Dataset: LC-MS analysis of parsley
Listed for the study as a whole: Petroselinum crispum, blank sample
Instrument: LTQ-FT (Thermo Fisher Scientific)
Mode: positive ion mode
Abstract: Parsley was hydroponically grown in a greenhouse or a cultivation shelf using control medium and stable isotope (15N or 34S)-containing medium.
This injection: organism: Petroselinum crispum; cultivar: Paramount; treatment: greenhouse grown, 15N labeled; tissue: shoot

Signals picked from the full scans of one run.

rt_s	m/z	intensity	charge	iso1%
2235	516.2290	2.4e4	-	-
2237	849.3521	4.8e4	1	49
2237	439.2175	2.4e4	-	-
2239	859.2138	6.0e4	1	37
2239	727.2081	3.0e4	1	36
2241	498.2547	2.5e4	-	-
2241	183.0863	2.4e4	-	-
2249	659.2894	6.6e4	1	39
2249	452.2129	4.1e4	1	19
2251	297.5823	1.2e5	2	24
2251	297.5866	9.1e4	-	-
2251	550.2135	6.9e4	1	34
2251	533.1868	6.2e4	1	28
2251	1189.3260	4.6e4	1	57
2251	621.3332	4.0e4	1	24
2251	581.6063	2.9e4	-	-
2251	666.3916	2.9e4	-	-
2251	465.2333	2.8e4	1	27
2251	355.1024	2.8e4	1	23
2251	183.0861	2.8e4	-	-
2251	650.0279	2.6e4	-	-
2251	1381.3687	2.3e4	1	66
2255	198.3920	1.3e5	3	25
2255	471.1266	3.2e4	-	-
2257	433.1705	1.2e5	1	17
2257	526.2170	3.0e4	-	-
2257	445.2645	2.6e4	-	-
2258	757.1980	4.0e4	1	42
2258	344.2274	2.6e4	-	-
2260	444.1866	3.9e4	1	25
2260	483.2204	3.1e4	1	27
2262	697.1619	9.3e4	1	31
2262	370.2072	3.5e4	1	15
2262	501.1736	2.4e4	-	-
2264	545.1718	5.5e4	1	24
2264	439.2175	3.8e4	1	21
2264	283.1540	2.6e4	1	21
2266	260.1477	8.1e4	-	-
2266	173.4348	6.6e4	3	18
2266	503.2491	5.7e4	1	29
